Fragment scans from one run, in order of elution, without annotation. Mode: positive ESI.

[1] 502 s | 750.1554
709.382|100;711.382|52;710.383|51;693.350|24;712.383|17;694.353|16;695.352|14;251.092|8;653.320|8;696.350|7;333.071|6;631.425|6;487.179|5;387.206|5;713.387|4;523.225|4;747.509|3;331.144|3;315.061|3;748.527|3

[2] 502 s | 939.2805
219.174|100;374.163|59;640.432|57;661.400|56;226.952|52;527.301|48;639.425|47;301.166|46;162.032|38;768.543|38;936.148|38;549.512|38;656.409|37;935.596|37;631.405|36;395.212|36;159.976|35;163.108|35;603.560|35;417.302|34;925.878|34;937.597|34;769.357|32;864.465|32;294.955|32;821.395|32;908.597|31;544.294|30

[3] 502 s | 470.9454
172.115|100;116.053|59;469.387|37;286.030|17;184.168|16;128.136|15;173.116|15;226.956|15;157.074|14;229.771|14;204.087|13;444.786|13;129.986|13;161.078|13;174.112|12;436.705|12;164.902|12;382.205|11;393.233|11;468.275|11;287.051|10;446.260|10;120.934|9;158.113|9;468.361|9;112.970|9;440.009|9;180.051|8

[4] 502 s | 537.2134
224.048|100;183.122|94;158.963|87;369.208|87;265.967|85;534.384|81;277.114|79;418.722|79;417.306|77;467.238|77;322.237|75;197.070|74;535.332|74;149.113|70;108.082|68;129.984|68;327.327|68;405.667|68;469.301|68;127.037|64;283.267|64;468.154|64;172.005|62;364.257|62;371.687|62;535.394|62;534.338|60;266.805|58

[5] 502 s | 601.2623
599.419|100;598.395|92;226.959|69;598.917|66;240.831|60;548.896|59;349.192|57;599.327|55;328.174|54;184.890|50;316.182|47;324.137|47;129.995|46;598.174|45;225.113|44;487.698|44;557.382|44;484.215|43;158.966|42;304.222|42;433.276|42;505.344|42;225.875|41;256.982|41;289.190|40;349.367|40;355.082|40;365.231|40

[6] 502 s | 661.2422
549.341|100;437.215|52;225.075|50;179.071|46;303.091|40;377.195|39;602.457|38;370.154|36;550.357|33;118.905|31;108.082|27;593.409|27;551.303|26;198.089|25;310.298|25;489.366|25;226.951|24;310.324|24;218.933|24;151.079|23;376.070|23;411.048|23;180.043|23;603.311|23;161.058|22;490.315|22;153.049|22;335.187|22

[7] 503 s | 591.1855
589.399|100;589.432|72;213.080|61;481.274|59;479.255|53;481.267|53;588.427|53;195.072|45;204.089|39;497.305|39;531.364|37;422.273|36;551.202|36;434.852|36;180.107|35;373.231|35;185.079|34;269.134|34;212.154|33;303.830|33;167.066|33;416.676|33;281.294|32;311.324|32;264.978|31;464.535|31;531.434|31;554.853|31

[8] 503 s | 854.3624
742.526|100;743.534|99;631.407|75;423.468|49;630.392|49;851.595|47;518.284|47;430.236|44;851.549|42;217.116|41;436.056|41;603.257|41;373.258|39;447.923|39;372.240|38;325.314|37;418.201|37;612.385|37;158.969|36;743.602|36;629.164|36;527.683|35;122.095|34;329.256|34;355.067|34;424.911|34;638.147|34;819.627|34

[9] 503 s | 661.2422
225.078|100;549.339|88;151.073|82;550.344|74;184.885|66;179.073|63;377.195|55;197.081|55;265.069|52;489.328|46;659.452|41;205.142|39;629.093|38;152.080|35;198.091|35;349.690|34;250.262|32;180.069|32;288.033|32;330.022|31;363.179|31;601.435|31;121.065|30;149.093|30;226.074|30;252.879|30;325.086|30;305.211|30

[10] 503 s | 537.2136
272.281|100;312.342|89;185.898|82;182.892|80;184.885|78;177.119|71;340.352|71;414.063|71;457.292|71;315.042|69;504.820|69;158.965|68;429.769|68;285.811|66;445.230|66;445.272|65;142.056|63;172.075|62;476.432|62;197.190|58;200.888|57;364.253|55;227.201|54;501.338|52;530.901|52;534.305|52;534.351|51;129.989|48

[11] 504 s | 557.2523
179.797|100;553.891|93;128.955|90;412.465|90;135.081|83;385.268|81;554.384|79;184.889|78;269.166|78;306.210|72;422.448|71;271.119|69;554.400|69;283.263|66;250.177|62;445.310|62;478.876|62;290.185|60;381.784|60;413.136|60;555.348|60;314.181|59;396.776|59;524.956|57;129.989|55;130.966|55;200.947|53;202.981|53

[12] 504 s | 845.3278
842.640|100;785.590|92;279.086|82;205.077|78;265.963|74;786.590|66;251.088|63;305.178|63;129.987|62;561.330|62;233.086|59;297.098|58;673.480|57;331.230|47;842.574|46;816.187|45;562.751|42;843.565|42;360.154|42;101.937|41;437.199|41;182.196|40;591.871|40;829.237|40;112.064|39;226.955|39;234.084|39;284.168|39

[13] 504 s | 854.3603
226.948|100;158.961|54;630.393|48;742.520|48;430.921|38;518.268|29;379.923|24;259.918|24;123.089|22;383.228|21;256.952|20;362.933|20;545.631|20;414.217|20;217.105|19;283.256|19;362.909|19;454.470|19;592.361|19;330.170|18;371.164|18;435.150|18;519.269|18;214.152|18;282.045|18;852.040|18;286.175|17;500.262|17

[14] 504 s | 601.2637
599.449|100;598.412|95;598.947|95;598.372|88;158.973|85;119.951|74;514.290|74;598.380|74;599.383|74;128.953|70;599.314|70;155.070|67;422.252|67;198.974|65;279.078|62;215.167|61;598.890|61;180.986|59;185.895|59;226.956|59;259.094|59;427.297|56;378.168|55;475.398|55;553.404|55;243.935|53;251.049|53;379.322|53

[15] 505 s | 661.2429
225.075|100;549.340|92;207.075|68;151.075|63;437.215|63;659.459|57;377.197|56;208.070|54;601.446|54;197.081|50;550.344|49;158.960|46;602.441|46;387.166|41;551.353|40;288.950|39;392.247|39;267.150|36;387.276|36;371.165|35;460.209|35;161.054|35;304.168|35;265.072|34;377.739|34;488.347|34;495.259|34;628.905|34

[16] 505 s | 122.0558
106.066|100;107.073|71;95.068|22;120.084|22;108.903|20;105.072|18;108.047|5

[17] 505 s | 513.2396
511.348|100;104.997|72;158.963|60;184.890|56;240.162|53;459.142|50;306.807|49;376.213|49;227.130|48;510.831|47;296.873|45;122.097|44;128.831|44;155.991|44;262.863|44;311.296|43;431.749|42;510.337|42;238.997|41;343.263|40;499.371|40;513.245|40;390.282|38;441.543|38;253.994|37;318.784|37;510.287|37;304.791|36

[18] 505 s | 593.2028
591.388|100;533.389|61;213.072|56;479.258|54;150.067|45;158.966|45;481.276|41;421.241|35;422.254|34;562.374|32;305.169|31;148.065|29;184.892|28;590.618|28;195.065|26;249.098|26;316.167|25;589.589|24;314.337|24;588.985|24;454.930|23;532.362|23;212.215|23;191.147|22;211.059|22;332.115|22;374.185|22;590.735|22

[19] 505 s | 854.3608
742.525|100;630.394|77;226.951|52;518.272|37;743.533|34;631.406|32;518.266|31;216.940|26;632.396|26;158.963|24;328.917|24;820.596|24;851.571|24;362.924|23;175.956|23;240.733|21;303.171|21;800.515|21;561.317|21;225.056|20;122.099|20;299.150|20;519.280|20;215.962|19;690.806|19;243.949|19;501.258|19;383.100|18

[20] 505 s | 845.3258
673.476|100;297.094|99;279.086|96;785.590|85;674.482|68;760.588|67;233.074|63;843.577|62;235.095|60;561.345|57;621.363|55;843.656|52;842.571|52;675.460|49;145.068|48;263.089|48;298.090|46;226.168|44;449.208|44;280.092|43;735.451|43;842.638|43;300.168|42;165.086|42;189.089|42;205.139|42;740.696|42;400.251|41

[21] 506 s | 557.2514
357.136|100;554.371|77;314.189|74;555.340|70;354.354|69;421.251|67;520.793|66;469.387|64;555.303|62;137.109|59;211.030|53;555.438|52;174.123|51;555.368|51;218.909|49;246.123|48;252.873|48;337.157|48;525.217|48;555.399|48;435.965|45;504.368|45;272.317|44;369.140|44;326.294|42;444.190|42;230.928|41;326.715|41

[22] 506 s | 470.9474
469.387|100;172.116|41;116.052|12;128.147|7;292.802|7;279.351|7;383.280|6;105.033|6;322.248|6;150.878|6;403.337|6;181.193|6;316.231|6;270.239|5;334.212|5;468.258|5;164.126|5;189.021|5;204.074|5;273.103|5;286.047|5;129.990|5;158.955|5;174.116|5;154.941|4;271.258|4;314.196|4;117.055|4

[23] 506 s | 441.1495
438.242|100;258.042|96;141.005|73;283.120|73;317.159|73;316.146|71;182.895|69;371.165|67;217.105|65;425.194|65;315.150|60;374.293|56;436.110|46;169.211|44;315.248|40;372.870|40;234.148|21;437.808|21;316.865|15;360.129|13

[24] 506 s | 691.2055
251.091|100;205.085|49;689.498|45;689.511|43;631.415|42;653.316|34;632.427|33;688.484|26;637.281|23;226.957|22;233.087|22;269.101|20;223.098|19;691.209|18;580.346|17;147.083|17;580.315|16;291.092|15;129.985|15;159.087|15;520.291|15;579.316|14;325.171|14;638.288|14;654.325|14;177.092|13;590.464|13;577.362|13

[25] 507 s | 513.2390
295.198|100;226.941|94;444.219|91;324.155|87;116.052|85;262.847|81;117.087|80;129.982|78;510.844|78;398.412|72;469.421|72;510.340|70;172.107|69;223.810|69;396.404|67;158.966|65;511.378|63;199.110|61;511.416|61;381.167|54;471.117|54;243.936|52;372.174|52;472.116|52;161.027|46;249.787|46;286.024|44;393.280|39

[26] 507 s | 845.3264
265.965|100;279.088|98;251.094|96;843.581|74;611.422|73;785.608|72;843.632|65;298.089|64;171.080|59;673.477|55;282.147|52;759.568|52;280.087|51;254.156|49;842.564|48;226.950|47;133.840|44;521.311|44;329.170|43;235.098|43;316.097|43;674.456|42;593.976|41;181.054|40;618.427|40;234.086|40;485.700|40;617.373|40

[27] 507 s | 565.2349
563.378|100;281.294|32;515.380|20;226.951|18;282.282|17;158.968|17;244.969|16;299.299|16;283.274|15;312.314|15;534.333|14;109.080|13;285.711|13;377.821|13;563.252|13;184.876|13;151.965|13;216.926|13;562.346|12;261.716|12;371.146|12;286.991|12;531.889|11;369.212|11;563.451|11;163.143|11;281.174|10;562.397|10

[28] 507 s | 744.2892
251.094|100;265.960|82;709.354|55;308.154|52;460.260|49;685.518|47;205.087|46;572.392|39;233.081|37;188.152|35;177.090|30;195.064|30;269.102|30;167.007|30;159.083|29;596.394|28;319.183|27;688.488|27;280.160|26;266.135|26;217.099|24;282.099|24;483.199|24;741.525|24;203.160|24;242.849|24;287.841|24;107.050|23

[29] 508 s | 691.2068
251.091|100;653.306|56;631.420|54;269.103|51;688.469|45;233.082|42;215.069|35;689.514|35;205.087|33;689.464|28;579.320|23;223.097|22;687.457|22;325.162|22;161.096|21;187.071|20;571.411|19;689.474|19;249.107|18;637.290|18;688.008|18;632.422|17;687.784|17;519.294|16;95.084|16;308.149|15;203.106|15;500.206|15

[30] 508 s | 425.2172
311.291|100;359.143|76;184.892|67;195.088|66;360.056|64;109.125|60;203.035|58;239.080|54;132.948|48;337.153|43;313.927|39;422.100|39;102.016|36;350.434|36;311.361|34;372.124|25;357.154|21;232.169|15;184.823|7

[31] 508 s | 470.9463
116.051|100;172.117|92;469.388|87;128.150|33;173.118|29;468.132|22;454.249|21;114.038|20;337.080|20;129.991|19;107.081|19;374.049|19;403.060|17;281.895|17;209.959|17;200.860|16;174.111|16;229.786|16;115.987|15;106.986|15;227.195|15;390.159|15;400.189|15;416.464|15;234.041|14;286.026|14;312.117|14;184.887|13

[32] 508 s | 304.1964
212.233|100;218.096|46;184.089|45;105.068|42;212.182|37;253.239|36;105.027|31;235.102|31;242.158|31;286.127|30;290.185|30;213.241|27;244.082|27;256.015|27;107.076|25;295.146|22;274.021|21;272.123|19;214.245|19;263.156|19;276.067|12;240.035|5

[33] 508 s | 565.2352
563.374|100;562.387|34;158.962|22;281.297|21;563.436|20;562.887|19;208.209|17;371.161|17;563.299|15;358.272|15;226.951|15;401.827|14;563.251|14;146.991|13;153.115|13;284.296|13;559.342|13;282.277|12;227.961|12;372.189|12;421.691|12;168.944|11;182.893|11;199.089|11;451.302|11;457.321|11;530.241|11;123.115|11

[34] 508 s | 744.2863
205.083|100;251.089|58;151.066|50;206.092|49;709.389|43;742.528|41;245.137|40;574.392|39;688.476|39;308.149|38;632.416|35;500.251|34;741.498|34;165.060|34;573.384|33;489.317|32;741.553|30;217.128|29;330.144|29;388.863|29;226.946|28;278.141|28;286.198|28;572.382|28;460.260|27;138.091|27;263.130|27;336.912|27

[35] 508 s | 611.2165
158.970|100;283.263|84;609.361|82;282.282|79;284.262|72;313.183|61;578.807|56;607.899|52;608.442|52;189.089|48;268.951|48;311.308|47;498.276|46;609.311|45;435.187|44;226.947|43;375.236|42;328.927|40;109.044|39;207.033|39;285.011|39;310.321|39;578.362|39;497.215|38;570.881|38;142.930|37;149.045|37;269.179|36

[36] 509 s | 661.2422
225.075|100;179.069|71;601.442|69;161.060|69;207.065|56;489.317|45;549.335|43;602.443|40;133.064|34;377.195|34;189.055|25;658.495|22;490.314|20;437.214|19;265.069|19;151.074|18;197.084|16;243.085|16;163.074|15;546.385|15;162.061|14;208.065|13;355.201|12;435.237|11;378.194|10;658.545|10;325.084|10;208.002|10

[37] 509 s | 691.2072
251.091|100;233.083|72;631.410|66;205.084|65;269.101|63;688.473|47;187.076|47;632.424|44;689.492|34;459.273|30;516.336|25;223.094|25;177.089|24;519.286|22;270.106|22;206.094|21;215.070|21;579.314|19;654.326|19;575.347|19;226.957|18;245.143|18;122.106|18;438.261|18;637.282|18;357.146|17;582.361|17;653.322|17

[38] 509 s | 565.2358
563.380|100;226.951|52;562.859|42;107.968|29;439.219|29;176.019|27;243.100|27;343.144|27;415.255|26;481.257|24;180.959|24;268.311|24;282.301|23;456.301|23;496.128|23;138.126|23;242.976|23;412.158|23;526.298|23;99.078|22;184.979|22;310.316|21;158.962|21;255.048|20;561.967|20;140.079|19;283.283|19;561.863|19

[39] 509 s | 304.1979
212.239|100;297.884|50;215.138|47;284.185|37;273.135|27;214.954|12;268.788|12;161.128|11

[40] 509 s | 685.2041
297.279|100;517.328|70;307.933|62;511.756|61;290.148|60;209.189|59;297.991|58;628.458|58;310.796|57;621.220|57;225.040|55;305.174|55;629.458|55;682.451|55;177.093|53;402.198|53;128.071|52;216.140|52;107.050|51;137.055|51;573.400|51;618.530|51;648.900|51;313.983|50;288.124|49;325.176|49;205.090|48;556.024|48

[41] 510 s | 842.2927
226.954|100;300.158|95;346.163|92;279.083|85;449.217|82;290.175|74;670.433|74;785.590|69;783.582|67;611.410|61;318.176|59;733.485|59;305.150|57;498.283|57;254.152|55;251.093|53;561.346|53;347.164|51;784.550|51;205.093|50;243.953|48;616.447|47;158.964|46;671.431|45;187.077|44;409.213|44;173.069|43;297.093|43

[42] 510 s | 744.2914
251.091|100;205.083|46;233.082|32;742.544|32;460.263|23;269.100|22;226.952|21;424.262|19;742.002|19;635.444|18;742.597|17;177.090|16;632.413|16;371.160|15;635.765|15;191.081|15;233.916|14;463.222|14;133.097|14;163.082|14;161.108|13;188.140|13;346.837|13;121.065|13;215.115|13;573.378|13;661.478|13;146.071|13

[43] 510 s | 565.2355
563.374|100;563.423|19;542.631|17;247.993|17;562.560|17;127.073|16;107.087|15;296.916|15;563.301|15;371.156|15;438.852|15;138.075|14;189.056|13;310.311|13;158.962|12;212.054|12;442.885|12;562.447|12;281.046|12;453.337|12;541.037|12;562.371|12;282.285|11;384.264|11;283.296|11;523.411|11;562.877|11;267.839|11

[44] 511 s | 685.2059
308.145|100;573.415|78;629.462|75;226.952|62;628.479|57;574.328|49;598.415|49;517.329|48;628.461|48;216.141|46;408.207|44;205.079|43;243.090|42;208.953|40;650.872|40;237.988|39;202.117|38;682.875|37;305.175|37;174.125|36;210.871|36;474.344|35;576.347|35;678.176|35;311.279|34;341.244|34;530.295|34;683.459|34

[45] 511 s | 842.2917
226.953|100;783.569|61;300.158|49;558.291|47;610.403|44;282.143|40;279.084|39;255.127|37;261.081|35;265.966|32;723.533|31;254.154|30;233.084|30;782.560|30;346.164|29;561.350|29;205.090|29;785.583|28;722.538|27;318.172|27;329.154|24;733.494|23;670.431|23;347.171|22;783.534|22;217.093|21;227.147|21;158.966|21

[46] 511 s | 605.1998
493.271|100;225.076|83;494.284|69;179.068|68;545.369|61;207.063|57;129.988|50;226.078|44;151.071|39;158.962|38;189.053|33;321.136|33;352.807|32;603.404|31;603.436|30;488.313|29;363.171|27;167.197|26;161.051|26;282.283|26;422.247|26;202.768|25;381.159|25;163.073|24;602.795|23;258.092|22;520.192|22;573.432|22

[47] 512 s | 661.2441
225.076|100;207.063|47;179.069|43;161.059|38;601.442|33;489.312|26;189.054|23;602.443|21;549.332|20;437.213|19;377.190|17;658.498|16;133.064|15;659.505|14;163.075|13;603.461|12;180.071|10;265.072|10;490.323|10;226.083|9;550.328|9;116.053|8;546.374|8;378.190|8;162.063|8;105.067|8;547.375|8;208.072|7

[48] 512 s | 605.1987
225.074|100;493.275|81;545.380|50;179.071|47;433.255|39;321.128|32;189.052|32;603.416|29;602.462|27;133.063|23;547.388|22;161.061|22;184.890|22;207.068|22;381.148|21;562.372|17;546.387|16;188.091|16;322.132|16;538.403|16;200.871|15;494.282|15;416.155|15;197.082|14;277.133|14;108.986|14;117.076|13;133.042|13

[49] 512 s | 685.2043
516.323|100;628.446|91;288.130|87;244.134|77;683.452|73;260.126|68;629.457|67;574.358|66;244.965|64;213.108|63;174.125|60;290.137|60;308.158|60;352.187|60;519.353|60;683.421|60;401.272|59;464.214|59;130.022|58;189.858|58;283.259|58;461.286|58;371.237|57;433.262|56;266.258|55;272.137|55;344.749|55;462.301|53

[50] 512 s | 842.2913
346.166|100;226.950|46;272.163|46;318.172|45;279.085|35;282.145|34;782.552|32;610.400|32;328.153|32;783.586|32;254.154|31;670.421|29;671.403|27;621.346|26;300.159|25;261.074|23;449.209|23;305.151|21;498.281|21;283.143|19;673.462|18;237.010|17;263.085|17;236.100|17;255.171|17;597.277|16;784.571|16;216.931|16

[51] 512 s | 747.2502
709.376|100;710.383|54;251.091|47;693.350|29;205.083|22;744.550|18;653.321|18;233.078|17;711.367|15;744.516|14;745.540|14;269.105|13;161.099|13;220.930|12;226.950|12;252.100|11;575.365|11;435.244|9;694.363|9;308.156|9;515.328|9;336.207|8;487.180|8;712.205|8;270.061|8;297.748|8;689.486|8;695.332|8

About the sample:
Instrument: maXis
Preparation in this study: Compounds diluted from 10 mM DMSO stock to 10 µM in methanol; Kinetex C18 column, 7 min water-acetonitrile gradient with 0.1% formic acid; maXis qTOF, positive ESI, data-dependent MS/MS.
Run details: method: Bruker maXis qTOF, positive ESI, C18 reversed phase LC-MS/MS; run type: standard; material: natural product library compound MLS001140379
Project: NIH Natural Products Library
